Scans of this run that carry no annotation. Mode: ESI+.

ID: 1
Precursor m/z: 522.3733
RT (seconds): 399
Ion m/z      RA
104.106      6025
123.088      1016
124.996      970
136.112      1108
146.976      1108
165.162      947
184.074      10000
185.081      1132
189.161      924
210.088      2703
211.095      1016
222.124      1063
236.163      1085
243.287      947
256.303      901
258.109      1709
286.317      970
287.323      947
296.159      901
309.160      854
313.163      924
319.197      1108
339.295      1848
348.873      1293
351.295      901
354.243      947
393.176      878
416.221      878
417.202      1178
439.184      947
453.240      1201
460.251      1316
461.251      854
504.346      2494
505.339      901
519.288      1224
//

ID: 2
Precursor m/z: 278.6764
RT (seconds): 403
Ion m/z      RA
104.105      8423
113.995      1909
118.921      1702
131.003      3362
136.930      3486
149.025      4316
150.034      1826
154.942      2200
158.037      2200
162.945      6143
174.943      2158
184.070      10000
184.957      1785
185.079      2034
192.951      1909
198.968      1826
208.917      2117
210.966      4192
212.977      1619
217.041      1660
220.985      1743
222.995      1951
228.977      3445
240.902      1702
241.004      1951
254.034      2988
254.995      2905
257.010      1702
258.038      3237
259.018      1702
272.042      3071
273.057      1909
//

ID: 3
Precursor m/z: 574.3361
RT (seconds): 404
Ion m/z      RA
93.069       1375
97.081       1399
98.984       2137
104.106      3843
106.060      1425
116.107      1272
118.077      1196
130.122      1349
155.009      1730
173.020      2264
175.147      1399
177.162      1171
184.071      7915
185.075      2367
186.012      1934
186.066      2189
205.189      1323
213.150      1145
214.897      1196
239.239      1171
248.206      1171
291.171      1298
315.270      1705
316.134      1247
316.265      1171
389.299      10000
390.306      1959
423.222      1349
445.269      6182
446.268      1527
471.394      1272
504.339      4148
516.362      1196
517.317      1196
559.225      1171
572.379      2213
//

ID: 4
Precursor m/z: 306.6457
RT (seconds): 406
Ion m/z      RA
93.067       3982
97.065       5371
98.978       3982
113.989      4260
121.101      4353
123.119      4814
131.003      4353
135.047      3889
136.929      10000
137.053      4075
139.027      5928
158.005      3982
158.037      4353
162.946      3889
184.073      7222
191.180      5093
192.953      4629
200.040      4260
203.106      4075
212.123      4443
213.101      4260
222.013      3889
240.111      4167
241.097      4629
262.156      3982
263.156      4167
269.807      5835
270.164      4167
296.053      4075
//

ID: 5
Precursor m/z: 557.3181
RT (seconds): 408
Ion m/z      RA
95.086       2484
104.106      2852
109.103      2915
111.044      1257
117.091      1472
123.117      2484
127.040      2208
142.168      1503
164.991      1748
168.079      3098
209.009      1288
210.942      1350
222.081      1320
224.100      1411
239.235      8281
240.240      4019
241.240      2423
244.990      1381
257.246      2729
289.113      1411
290.031      1565
290.065      1381
313.270      10000
314.277      1595
330.152      2025
331.274      1320
334.164      1533
343.167      1288
431.181      1350
445.251      1779
466.356      1381
482.352      1993
504.359      1288
513.220      1320
522.346      1411
554.335      1472
//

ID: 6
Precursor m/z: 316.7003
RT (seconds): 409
Ion m/z      RA
70.076       4395
95.095       3845
104.111      5273
121.020      4065
124.005      7031
130.994      3955
158.040      3955
162.941      4175
171.152      4175
172.049      4065
174.938      4065
177.024      4395
177.058      4504
180.960      3845
187.110      5713
206.047      3955
208.001      4175
210.965      5273
236.983      4724
237.982      4614
242.154      5166
258.038      4285
261.157      6265
262.157      5605
267.153      4724
270.030      4175
272.926      4285
273.893      4175
281.168      4944
296.336      5493
315.146      6152
315.179      10000
//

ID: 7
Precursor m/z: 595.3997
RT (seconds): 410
Ion m/z      RA
104.107      4012
110.027      1982
130.121      2548
134.092      2076
144.978      2029
146.980      3445
157.101      2406
184.071      10000
185.082      1982
195.001      2738
197.155      2406
207.995      3964
245.159      2029
253.192      2171
264.062      1935
268.029      2312
286.985      1982
294.181      2076
337.213      2076
371.167      2219
426.220      1935
430.315      2219
460.790      2219
471.806      1982
482.388      2076
492.256      3351
508.816      2219
509.262      8399
510.266      2171
531.342      2124
535.275      3538
537.298      2596
548.267      2076
572.859      2029
578.375      2832
593.334      2076
//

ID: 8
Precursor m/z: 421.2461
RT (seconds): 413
Ion m/z      RA
45.970       1279
146.987      1279
153.088      1017
157.066      1163
174.013      1105
217.200      1570
221.052      3662
222.064      1628
225.112      1309
229.979      1279
250.173      1105
250.946      988
268.290      1221
272.098      988
283.108      1105
284.744      1221
284.909      1047
292.113      1250
293.138      1279
305.211      1163
306.161      1017
313.201      1047
321.147      2267
322.151      1395
335.184      1075
336.870      1279
338.889      1656
361.189      1163
365.232      1075
372.368      1163
387.212      1192
389.265      1744
390.266      1483
419.182      2064
419.223      1133
419.278      10000
//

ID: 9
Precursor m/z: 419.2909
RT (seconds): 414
Ion m/z      RA
52.054       4837
108.046      5934
112.988      5167
121.097      4507
141.048      4396
142.052      3846
146.980      4066
155.068      10000
165.126      7145
203.045      5057
205.119      4727
217.077      4066
220.876      4286
232.120      3846
237.108      4837
239.021      3846
243.069      4617
245.099      6044
249.139      4617
253.116      4396
273.179      4617
282.910      4396
285.127      5493
290.150      4947
293.135      5493
301.142      4286
321.133      3846
332.326      5057
339.211      3846
355.063      3846
357.250      5493
361.214      4947
389.262      4507
404.876      4507
414.136      5604
417.250      4396
//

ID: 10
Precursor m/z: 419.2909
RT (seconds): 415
Ion m/z      RA
117.091      6377
121.101      5377
123.038      4500
133.066      5750
136.000      6127
149.027      6000
153.092      4250
155.069      4500
195.056      6000
201.134      5627
214.017      5627
214.909      4000
214.932      4377
216.072      4877
230.900      5500
235.129      5127
278.896      5377
285.103      4250
292.844      5250
293.134      10000
300.227      5877
306.198      5627
333.165      8631
334.244      5127
335.183      6127
341.142      4377
348.370      4877
350.901      5127
359.219      5250
374.201      4877
389.266      8754
391.027      4127
391.196      4127
399.272      5250
402.333      4750
417.247      8754
//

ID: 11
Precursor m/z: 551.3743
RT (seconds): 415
Ion m/z      RA
56.082       1462
95.054       1362
104.109      2791
104.125      1860
105.113      1994
106.110      1329
124.997      1695
130.120      1229
131.130      1661
165.172      1860
184.072      10000
185.082      1894
191.175      1229
193.084      2093
239.064      1329
239.165      1462
241.013      1329
258.113      1695
258.285      1661
265.149      1462
275.153      1462
301.138      1263
310.157      1295
335.296      1494
365.301      4551
379.181      1428
388.854      1794
390.929      1263
412.238      1329
491.178      1362
531.351      1295
533.265      1329
536.381      1295
548.228      1263
548.361      1960
549.388      3454
//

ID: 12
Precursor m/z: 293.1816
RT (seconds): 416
Ion m/z      RA
96.993       5527
102.053      5767
130.141      3882
131.000      3999
139.008      4824
153.014      4236
156.943      4941
160.134      4470
162.939      3999
169.037      4587
174.985      4119
179.045      3882
184.074      10000
185.131      4353
195.064      4236
195.999      4707
198.967      4587
210.965      8940
211.092      4824
228.962      4587
232.075      4353
232.921      3647
234.208      4353
237.114      4470
239.021      3765
241.090      4587
246.935      5649
247.217      5293
248.050      4470
257.981      4587
263.105      5527
269.938      6001
275.193      4941
286.173      4119
289.018      5059
290.886      5767
//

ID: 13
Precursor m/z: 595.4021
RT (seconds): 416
Ion m/z      RA
104.112      3824
118.977      2575
119.081      3309
141.147      3015
181.083      3457
184.071      10000
205.154      3090
207.826      3309
207.996      2942
211.081      2648
237.157      3899
255.099      3236
270.312      9339
282.143      3090
286.308      2869
294.184      3236
295.182      2942
351.826      2648
383.912      3015
399.169      2648
401.231      2648
417.260      3236
431.239      3236
444.273      3015
461.003      2721
463.211      3309
479.266      2869
485.719      2794
491.258      2869
497.169      4708
511.238      2869
535.270      5077
536.292      3678
548.778      3678
593.360      3605
593.367      3015
//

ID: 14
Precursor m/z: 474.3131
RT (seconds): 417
Ion m/z      RA
80.053       5869
120.965      4771
121.101      3853
132.082      3669
164.916      3945
171.063      3394
176.988      10000
177.130      4404
195.005      4312
213.066      4221
214.990      4128
244.763      4312
249.101      4678
252.087      4954
274.872      3303
277.120      4954
280.160      3303
331.253      4221
334.920      3486
340.854      3486
351.270      4221
360.393      5044
378.011      4036
387.222      6328
389.120      4221
400.063      3579
403.200      6880
407.177      3579
412.294      3486
422.381      3762
429.129      4036
431.250      9268
432.250      4036
441.123      3853
445.343      4954
455.285      3394
//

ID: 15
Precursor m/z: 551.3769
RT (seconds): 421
Ion m/z      RA
144.009      2824
157.016      2471
158.975      3177
168.132      2412
184.073      10000
194.098      2648
245.068      3001
248.997      2824
266.126      2354
270.326      2354
271.313      2471
273.074      2354
277.138      2354
283.218      2530
296.267      2354
297.351      3177
305.221      2354
308.236      2354
309.204      2882
337.099      2588
371.972      3001
373.232      2824
374.864      2588
376.855      2824
397.306      2354
400.972      2824
407.925      2412
430.021      2295
443.791      2354
449.282      2412
451.235      2648
531.346      2530
531.378      2765
537.525      4002
549.301      2354
549.341      5295
//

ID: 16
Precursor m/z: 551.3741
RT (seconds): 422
Ion m/z      RA
125.060      7072
153.090      4756
167.071      4024
184.079      6708
193.074      3901
207.997      10000
220.944      5244
241.038      4145
247.086      4389
265.169      5000
273.137      4876
277.184      5120
279.170      4512
285.278      4632
287.205      4632
300.148      4389
300.866      4268
301.152      5244
307.217      4632
341.308      7801
343.322      6217
347.881      5488
365.167      4145
380.264      5120
393.878      5732
401.810      4268
411.297      5120
437.242      4024
443.252      4024
444.249      6708
446.324      5000
455.835      4268
467.329      4389
492.291      4024
548.327      4024
549.346      7437
//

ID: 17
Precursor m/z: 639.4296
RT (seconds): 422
Ion m/z      RA
104.105      3704
137.093      3796
151.148      4537
152.999      3241
179.061      3241
241.146      4167
246.082      3704
258.272      4167
265.134      3241
270.309      7593
286.308      3704
292.215      4630
292.814      3519
293.138      3704
301.137      3519
311.189      5278
335.242      4907
355.165      4259
376.253      3519
394.321      3148
415.161      3148
429.271      3611
449.154      3426
452.840      3519
456.366      3333
460.227      3611
472.831      3981
480.566      3241
554.295      4630
568.471      3333
578.782      3333
586.777      4167
597.072      3796
610.427      10000
611.441      3241
624.359      3704
//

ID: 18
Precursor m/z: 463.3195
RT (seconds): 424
Ion m/z      RA
123.075      4944
142.059      4085
153.028      5051
161.985      5591
181.075      5159
183.035      4730
184.103      4192
208.136      3978
212.097      4192
221.119      5159
233.046      4192
235.141      4944
238.108      4944
247.079      4623
249.139      5377
277.109      5805
285.036      4299
288.924      4085
297.076      6127
301.141      10000
302.137      4299
303.152      6341
313.197      6560
326.901      4299
333.182      4085
337.153      4409
341.180      4085
346.975      4192
356.144      4192
385.837      5805
401.168      4837
407.262      4299
412.290      4299
420.180      5913
446.319      4730
461.282      4516
//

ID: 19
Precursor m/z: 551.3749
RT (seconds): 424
Ion m/z      RA
94.020       3939
111.046      3939
122.979      4041
142.147      3636
149.022      4041
191.864      3738
208.012      5253
221.190      4041
237.120      3837
270.315      8688
271.317      3738
274.935      5557
291.191      4747
293.144      4140
301.136      3738
309.208      10000
317.218      5050
335.122      4647
341.109      5959
341.406      4344
342.209      4846
342.304      4545
343.310      4545
361.184      3738
373.201      3636
381.129      4242
392.374      4443
404.151      3636
421.945      4041
425.263      3738
447.291      3939
459.795      4140
461.256      3939
476.408      4242
504.300      4041
519.330      4443
//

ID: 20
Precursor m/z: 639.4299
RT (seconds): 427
Ion m/z      RA
125.094      2728
157.098      2102
179.110      2272
203.142      2728
206.156      2047
270.309      10000
271.317      2102
293.223      2615
294.246      2728
301.140      5570
302.137      2557
329.212      2102
335.245      2272
339.185      2785
349.757      2785
350.275      2217
351.293      2387
359.149      2387
361.196      4376
362.202      2444
363.146      3921
365.102      2330
365.140      2159
369.240      2272
371.162      4943
375.261      2272
376.237      2159
380.182      2102
415.287      2047
430.785      2728
491.280      2785
491.761      3183
505.319      2159
509.274      2047
535.188      2500
555.176      2272
//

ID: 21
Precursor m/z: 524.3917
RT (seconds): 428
Ion m/z      RA
57.973       679
98.982       787
104.105      1204
105.069      663
123.122      602
125.000      587
138.045      617
155.014      617
168.003      741
170.983      602
182.086      663
184.072      10000
184.106      679
185.074      741
195.006      710
249.107      648
270.315      1235
301.148      617
311.164      617
341.304      4275
342.310      1373
354.295      695
364.243      633
373.205      617
383.008      756
387.289      787
396.763      679
398.279      695
404.219      679
408.858      648
419.173      602
421.258      756
464.266      679
521.336      633
522.392      633
522.598      771
//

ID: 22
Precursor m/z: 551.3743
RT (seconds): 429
Ion m/z      RA
98.985       3909
104.107      3727
121.062      4092
157.043      3638
163.038      4363
184.074      9817
210.099      4000
215.090      4637
220.936      4000
222.996      3546
240.124      3546
249.120      3818
249.180      4729
270.312      10000
271.324      7818
273.133      3909
285.225      3546
286.857      3546
307.932      4092
333.168      3909
338.867      4000
341.095      3546
347.146      3727
349.185      3909
367.347      3818
374.838      4000
401.164      3818
422.948      3727
461.808      5089
463.255      9911
473.347      6728
481.254      4363
489.764      3546
511.293      4000
522.019      4272
549.418      6273
//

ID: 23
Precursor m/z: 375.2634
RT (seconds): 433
Ion m/z      RA
109.102      8500
123.116      5333
162.049      7502
165.055      6003
183.117      7001
185.134      6335
187.138      4335
188.060      6335
193.157      6003
195.989      6668
218.902      6335
236.894      6003
239.992      7835
249.116      5834
250.108      6668
260.899      5169
265.144      8168
269.266      5670
271.118      8500
278.147      2167
289.175      10000
293.234      6335
301.910      7334
302.021      5834
313.184      3500
331.220      8004
346.898      6003
355.372      4168
357.205      6003
369.184      3835
//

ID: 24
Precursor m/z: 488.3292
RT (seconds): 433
Ion m/z      RA
105.114      512
120.964      1832
145.995      1321
158.985      433
159.113      443
176.991      8721
177.990      709
192.961      453
195.012      788
220.031      483
238.148      483
294.311      571
301.325      473
307.331      473
312.325      699
325.094      453
357.987      463
365.302      1340
367.318      660
371.308      453
371.906      453
396.267      433
401.162      493
401.286      502
427.257      1941
428.263      591
431.235      512
431.661      562
445.267      10000
446.269      3428
447.283      6987
448.287      1754
461.230      719
463.243      828
463.293      483
480.250      443
//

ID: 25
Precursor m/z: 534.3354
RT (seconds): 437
Ion m/z      RA
116.103      2249
155.007      2190
183.990      2426
186.966      2426
196.075      2367
197.119      4023
207.998      2959
235.126      2485
241.004      2722
242.000      3018
242.988      2603
249.891      2190
259.172      2839
265.145      2603
290.215      2190
293.173      4202
349.189      2307
365.304      2367
367.319      2367
387.294      2485
397.255      2426
401.479      2249
402.210      2544
429.266      4734
429.324      2367
447.283      10000
448.285      7930
448.328      2900
463.272      2426
475.228      2603
481.275      2485
488.301      3313
493.272      2249
504.274      3196
520.325      2603
531.332      2544
//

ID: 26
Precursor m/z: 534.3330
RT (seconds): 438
Ion m/z      RA
104.108      3555
105.107      1333
128.031      1194
129.056      1444
130.173      1555
149.097      1389
153.127      1250
169.083      1194
207.995      2361
235.129      1862
237.105      1194
242.000      1417
249.180      1111
261.072      1139
263.128      1166
264.201      1389
356.107      1250
365.296      1306
367.322      1639
375.050      1333
404.052      1278
429.269      3140
433.147      1222
433.384      1139
445.231      1194
447.283      9058
448.283      1583
449.291      1139
453.373      1250
463.272      1166
473.299      10000
474.305      5581
475.299      2639
481.291      1250
489.292      1639
532.385      1639
//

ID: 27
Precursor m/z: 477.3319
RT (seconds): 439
Ion m/z      RA
113.058      2766
139.032      2642
157.121      2893
159.115      2327
189.054      2327
214.151      2327
222.135      3020
294.325      2264
335.103      2830
346.168      3145
355.090      2327
364.156      2766
366.327      2515
371.136      2766
383.129      2515
384.081      2327
389.333      2201
398.867      2893
410.720      2705
416.184      2452
417.163      2766
417.297      4780
419.251      2390
421.099      2705
421.246      2452
429.134      2264
434.793      2327
444.253      2201
446.332      2327
458.392      2264
461.265      4717
474.314      2390
475.306      4844
475.327      2390
475.388      2264
477.328      10000
//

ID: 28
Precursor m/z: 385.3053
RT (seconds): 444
Ion m/z      RA
97.102       10000
109.065      8493
109.100      7925
127.073      7925
129.085      6229
131.085      9055
133.102      9811
149.022      8303
151.114      5473
153.971      6413
171.079      6229
172.956      8114
176.104      7358
176.146      7925
177.127      7736
181.070      5473
187.026      9811
189.087      6413
207.069      8871
216.992      6980
236.982      5851
248.034      4716
254.248      5851
259.210      4905
286.823      7169
287.147      6602
295.159      5284
298.227      4716
315.183      8114
341.172      6413
345.272      5284
357.133      6602
366.412      5662
370.883      5851
383.188      5095
383.234      6791
//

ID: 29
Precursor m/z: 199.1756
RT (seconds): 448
Ion m/z      RA
96.995       3333
105.948      4390
107.084      3088
114.089      3252
123.078      3821
128.085      4473
138.954      6992
140.965      3901
156.961      3740
156.975      10000
174.972      3740
176.976      3416
//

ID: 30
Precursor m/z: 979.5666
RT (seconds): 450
Ion m/z      RA
183.809      476
198.833      625
262.180      759
291.151      625
302.688      580
327.133      476
345.254      685
346.157      625
347.210      670
347.274      595
348.226      565
348.281      699
349.178      10000
349.232      699
349.308      670
349.986      595
350.179      3184
350.228      744
351.184      744
352.258      551
353.199      506
353.247      476
355.259      476
420.675      521
461.300      565
480.349      804
502.342      923
532.362      551
653.350      1488
654.351      685
669.279      506
673.332      595
819.652      536
828.193      655
841.639      491
854.641      729
//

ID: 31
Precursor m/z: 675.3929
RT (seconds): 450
Ion m/z      RA
171.082      1777
190.076      3555
203.116      1823
204.153      2045
240.128      1644
249.180      2134
262.174      2045
283.161      2444
319.122      1956
326.899      1689
347.135      1866
347.258      1823
349.174      10000
350.181      3733
353.158      2045
365.217      1644
376.316      1733
389.275      1689
390.308      2178
392.316      3157
400.209      1866
415.109      1689
417.172      1689
450.290      1866
506.028      2134
520.316      1777
524.287      1600
546.847      1733
549.363      1777
555.168      1866
590.279      1733
595.163      1644
606.325      1956
622.864      1689
631.174      1733
673.422      1777
//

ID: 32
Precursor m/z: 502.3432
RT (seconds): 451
Ion m/z      RA
112.064      1331
120.968      1365
137.131      1331
139.002      1707
153.093      1331
176.993      6279
195.002      1365
230.928      1331
250.093      1433
277.139      1501
285.098      1501
307.186      1536
319.225      1365
345.162      1741
359.223      1229
363.075      1365
364.191      1741
372.837      1296
379.151      2593
389.861      1604
397.163      2866
415.171      4165
415.196      1843
423.170      1365
433.192      2661
434.197      1262
441.266      1262
443.311      1741
446.270      1638
446.312      1501
459.283      10000
460.287      1296
460.326      1843
461.291      2627
467.717      1399
495.730      1638
//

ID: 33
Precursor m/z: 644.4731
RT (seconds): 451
Ion m/z      RA
95.087       4568
104.105      5652
105.117      4458
131.085      4568
132.102      10000
151.852      5110
179.118      4132
223.092      5000
237.087      4240
262.132      4674
269.953      4348
277.185      5110
278.140      4568
279.128      6740
282.188      4458
285.020      4674
297.125      4132
307.113      4458
315.124      5762
319.154      4240
360.210      4132
361.270      4132
365.320      5110
375.301      3914
378.322      3914
379.209      3914
390.324      5000
406.260      4348
411.093      4240
421.235      4674
503.252      5000
519.268      4674
533.580      4568
578.280      4568
584.356      4348
608.346      4458
//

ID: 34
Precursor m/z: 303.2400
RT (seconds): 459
Ion m/z      RA
91.057       5576
93.066       7310
103.875      6538
105.067      5576
118.065      6924
123.116      8848
131.083      10000
133.101      6924
141.079      9424
145.093      6538
154.913      6538
158.093      5962
159.115      8462
160.121      5962
161.011      7690
169.094      9229
172.130      5386
173.134      5771
185.109      8462
190.131      8848
192.957      7500
204.164      8652
205.157      9424
207.138      7690
225.034      6924
226.125      8462
228.060      7310
234.900      5386
236.094      9038
243.193      8271
257.186      8076
258.128      5000
267.166      5386
277.095      7114
286.140      5576
299.135      4807
//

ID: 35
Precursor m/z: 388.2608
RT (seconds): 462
Ion m/z      RA
95.083       7885
97.075       7115
112.891      9234
121.102      9042
125.058      6922
132.910      10000
149.022      8849
149.095      9042
163.972      6349
167.112      6542
173.074      6349
176.104      5964
177.098      5771
195.123      6156
207.012      7115
212.129      6922
216.093      8656
216.942      9615
219.096      6542
249.111      5771
253.075      8849
257.132      6922
262.177      7115
274.916      5964
276.121      8271
276.188      6542
277.131      6349
295.227      7693
303.235      7500
310.315      5964
311.316      6156
319.203      6542
341.194      6349
351.756      7115
359.176      6734
386.237      7115
//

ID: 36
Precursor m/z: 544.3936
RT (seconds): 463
Ion m/z      RA
104.105      5156
119.084      2109
133.064      1445
146.980      1602
224.106      1914
228.123      1992
241.128      1445
252.152      1602
261.961      1484
263.157      1680
276.194      1914
277.181      1445
279.116      1797
291.229      1406
292.852      1562
296.117      2227
297.132      1719
304.144      2109
330.872      2070
335.227      2266
349.367      1602
367.250      1562
376.975      1367
383.262      1367
393.239      2266
403.244      1914
410.176      1406
445.268      1484
451.316      1367
462.343      1445
481.321      1484
485.297      10000
486.304      4297
489.376      1602
504.314      1719
527.440      1602
//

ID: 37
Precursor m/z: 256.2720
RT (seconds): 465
Ion m/z      RA
100.956      8570
101.937      6939
107.134      7350
110.975      7141
111.079      8166
121.101      8570
133.077      8570
158.035      4083
160.161      9184
169.010      7755
171.095      8773
172.101      8773
184.114      8166
193.067      10000
196.060      6328
196.102      5509
198.922      6328
200.195      8368
204.875      6531
224.136      5101
226.115      7350
231.032      6531
232.860      3877
234.948      7755
242.139      7141
//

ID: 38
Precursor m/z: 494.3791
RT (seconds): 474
Ion m/z      RA
98.982       3420
99.081       3508
137.139      3860
139.111      2808
140.144      5439
183.116      3948
185.079      4211
186.963      4036
195.184      3420
221.192      3333
230.153      3772
233.225      4036
248.128      2896
253.072      3245
269.099      3157
281.098      3420
288.176      3245
291.229      3245
293.189      3508
294.116      3420
305.234      3071
307.151      3684
322.347      10000
339.350      2896
340.354      3772
353.272      3508
359.249      2983
382.245      2983
393.242      3071
397.036      3420
410.962      3071
413.228      3157
420.323      5791
491.200      3420
491.327      3245
492.338      5703
//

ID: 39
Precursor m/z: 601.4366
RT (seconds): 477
Ion m/z      RA
118.086      3635
172.049      2976
175.134      10000
185.156      3306
186.127      4297
205.126      3389
235.166      3057
245.190      3389
268.134      3389
274.181      4214
279.143      2810
298.712      4133
309.205      3057
312.293      3057
313.226      3555
313.691      3967
327.132      3223
344.164      3718
344.199      3801
347.183      6035
359.209      2976
361.203      6694
378.996      2893
384.682      3306
404.172      3389
442.309      2976
451.207      3306
505.328      3306
508.345      3389
515.361      3057
543.343      2976
598.868      2893
598.902      3223
598.980      2976
599.370      4380
599.443      4050
//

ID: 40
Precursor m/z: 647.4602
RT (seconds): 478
Ion m/z      RA
123.131      529
133.100      503
146.065      503
149.129      503
159.028      674
171.085      516
189.043      529
250.152      529
253.136      503
267.124      529
272.128      701
322.855      555
327.214      1217
328.223      1177
331.318      595
343.193      10000
344.196      3042
345.189      609
345.221      516
349.214      582
350.205      595
361.206      3943
362.209      542
363.203      529
363.287      569
374.210      609
374.291      529
376.211      635
390.288      555
395.259      529
473.269      582
473.342      542
531.150      754
548.397      529
553.345      728
645.433      1415
//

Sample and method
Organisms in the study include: Acropora, Porites
Acquired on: maXis
Extract: 70% methanol
Material: coral or algae tissue disc
Method: maXis qTOF positive mode
Setting: Vostok island
Transect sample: E
Project: Southern Line Islands Coral Interactions metabolome
